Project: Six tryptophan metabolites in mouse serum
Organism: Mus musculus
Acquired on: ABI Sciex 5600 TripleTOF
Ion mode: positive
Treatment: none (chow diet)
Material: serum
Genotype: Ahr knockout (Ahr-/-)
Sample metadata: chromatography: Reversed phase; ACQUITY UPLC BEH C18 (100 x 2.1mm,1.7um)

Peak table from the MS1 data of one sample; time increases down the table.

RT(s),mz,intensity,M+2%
749,350.2535,4.9e2,-
749,499.2998,4.7e2,-
749,489.3181,4.2e2,-
749,130.9661,4.0e2,-
749,384.1765,3.7e2,-
749,802.5274,3.7e2,-
749,381.2237,2.3e2,-
749,313.1409,1.9e2,-
751,534.3138,2.7e2,-
751,369.2256,2.7e2,-
754,281.1723,9.4e2,-
754,263.1639,6.8e2,-
759,277.1412,5.6e2,-
759,557.3393,5.5e2,-
759,407.2776,3.6e2,-
762,495.3080,1.3e3,-
762,425.3028,5.6e2,-
762,417.3347,4.8e2,-
762,513.3108,4.4e2,-
762,221.1528,4.0e2,-
762,195.1377,3.9e2,-
762,485.2830,3.5e2,-
762,337.1978,3.1e2,-
762,469.2848,3.0e2,-
762,289.1780,2.9e2,-
762,279.1936,2.8e2,-
762,411.3227,2.4e2,-
762,815.8065,2.4e2,-
764,524.2756,1.2e3,-
764,461.2724,8.9e2,-
764,393.2867,7.4e2,-
764,501.2775,7.3e2,-
764,335.2194,7.1e2,-
764,495.2556,4.7e2,-
764,379.2104,3.2e2,-
767,305.1728,6.5e2,-
767,295.1543,6.3e2,-
767,317.1359,5.9e2,-
767,529.2591,5.1e2,-
767,489.3097,5.0e2,-
